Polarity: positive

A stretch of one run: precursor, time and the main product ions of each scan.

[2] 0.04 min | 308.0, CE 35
mz_array = [175.1, 180.2, 202.1, 208.2, 209.1, 223.0, 238.0, 244.1, 245.2, 266.0, 280.0]
intensity_array = [7, 3, 28, 7, 10, 3, 3, 88, 11, 51, 100]

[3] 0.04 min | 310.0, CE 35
mz_array = [175.1, 177.1, 202.1, 204.0, 208.1, 209.1, 211.1, 225.1, 244.0, 245.2, 246.0, 247.2, 268.0, 281.9]
intensity_array = [3, 4, 9, 19, 4, 5, 3, 3, 28, 5, 54, 8, 55, 100]

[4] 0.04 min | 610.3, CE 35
mz_array = [195.1, 236.3, 365.3, 366.2, 368.2, 397.3, 398.3, 436.2, 437.3, 448.2, 449.2, 577.2, 578.2, 592.3]
intensity_array = [14, 8, 13, 4, 10, 96, 20, 14, 3, 100, 22, 20, 7, 3]

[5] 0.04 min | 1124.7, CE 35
mz_array = [863.5, 994.5, 995.6, 1037.7, 1038.6, 1065.6, 1066.6, 1067.6, 1096.6, 1105.7, 1106.6]
intensity_array = [2, 5, 7, 2, 3, 66, 100, 2, 3, 16, 27]

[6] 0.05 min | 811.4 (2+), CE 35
mz_array = [666.2, 680.3, 722.9, 727.9, 736.7, 737.4, 788.2, 788.9, 793.7, 802.0, 1066.5, 1164.5, 1165.6, 1166.7]
intensity_array = [13, 61, 14, 8, 100, 27, 22, 7, 7, 6, 7, 9, 17, 6]

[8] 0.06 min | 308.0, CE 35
mz_array = [175.0, 180.1, 202.0, 208.1, 209.1, 216.0, 223.0, 238.1, 244.0, 245.1, 265.9, 280.1]
intensity_array = [11, 2, 28, 7, 9, 3, 2, 3, 99, 13, 54, 100]

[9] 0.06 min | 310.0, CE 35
mz_array = [175.1, 177.0, 180.1, 202.1, 204.0, 208.1, 209.1, 210.2, 244.0, 245.1, 246.0, 247.1, 267.9, 282.0]
intensity_array = [3, 5, 3, 8, 20, 4, 6, 3, 29, 7, 58, 8, 55, 100]

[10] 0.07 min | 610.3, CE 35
mz_array = [195.1, 236.2, 365.2, 366.2, 368.2, 397.2, 398.2, 434.2, 436.2, 448.3, 449.3, 577.3, 578.3, 592.2]
intensity_array = [14, 6, 11, 4, 9, 87, 23, 3, 13, 100, 24, 21, 7, 3]

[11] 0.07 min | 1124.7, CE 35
mz_array = [864.5, 994.7, 995.6, 1037.6, 1038.7, 1065.6, 1066.7, 1095.6, 1096.6, 1105.6, 1106.6]
intensity_array = [2, 8, 6, 3, 4, 100, 99, 3, 3, 23, 24]

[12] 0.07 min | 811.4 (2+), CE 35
mz_array = [665.8, 666.6, 680.1, 681.0, 722.7, 727.7, 736.6, 737.5, 788.1, 793.2, 1065.5, 1164.5, 1165.6, 1221.6]
intensity_array = [7, 8, 50, 9, 13, 5, 100, 17, 17, 6, 7, 16, 9, 6]

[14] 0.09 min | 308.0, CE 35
mz_array = [175.1, 180.1, 202.1, 208.1, 209.1, 216.1, 223.1, 238.1, 244.1, 245.1, 266.0, 280.0]
intensity_array = [10, 3, 24, 7, 8, 2, 3, 3, 82, 12, 52, 100]

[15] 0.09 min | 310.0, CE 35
mz_array = [175.1, 177.0, 202.0, 204.0, 208.1, 209.1, 210.1, 240.1, 244.1, 245.2, 246.1, 247.1, 268.0, 282.0]
intensity_array = [2, 5, 8, 18, 5, 5, 2, 2, 29, 4, 51, 7, 48, 100]
